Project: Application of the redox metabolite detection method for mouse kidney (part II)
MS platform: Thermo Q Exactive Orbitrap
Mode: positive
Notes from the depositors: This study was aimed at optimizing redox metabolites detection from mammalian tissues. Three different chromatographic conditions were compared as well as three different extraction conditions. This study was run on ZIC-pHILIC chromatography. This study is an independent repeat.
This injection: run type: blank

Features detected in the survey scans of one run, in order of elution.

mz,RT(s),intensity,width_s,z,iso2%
300.201,1032,3.4e4,21,-,-
355.875,1032,3.3e4,15,-,-
195.983,1034,3.8e4,28,-,-
551.218,1035,3.4e4,42,-,-
169.986,1035,3.0e4,7,-,-
453.903,1037,7.7e4,247,-,-
237.185,1037,4.1e4,13,-,-
197.117,1037,3.8e4,40,-,-
164.128,1038,4.1e4,33,-,-
173.137,1040,4.2e4,31,-,-
177.164,1040,4.0e4,72,-,-
433.929,1040,3.7e4,10,-,-
236.149,1040,2.6e4,12,-,-
106.086,1041,1.1e5,58,-,-
572.828,1043,5.2e4,112,-,-
251.070,1044,3.3e4,22,-,-
620.437,1044,3.2e4,22,-,-
278.941,1044,2.7e4,10,-,-
187.097,1046,3.9e4,48,-,-
252.180,1046,3.2e4,16,-,-
153.132,1047,3.7e4,19,-,-
140.107,1047,3.6e4,66,-,-
412.888,1047,3.2e4,12,-,-
268.893,1049,3.6e4,12,-,-
211.133,1049,3.1e4,9,-,-
217.180,1049,2.8e4,21,-,-
297.192,1050,3.6e4,46,-,-
136.076,1050,3.6e4,21,-,-
222.112,1050,3.5e4,19,-,-
187.144,1050,3.4e4,22,-,-
216.979,1050,2.7e4,12,-,-
208.934,1052,1.1e5,90,-,-
352.259,1052,6.4e4,255,-,-
334.911,1052,3.6e4,16,-,-
156.974,1052,3.1e4,18,-,-
193.002,1053,1.9e5,91,-,-
214.984,1053,8.8e4,76,-,-
169.002,1053,7.0e4,82,-,-
165.991,1053,4.3e4,66,-,-
760.220,1053,4.2e4,217,-,-
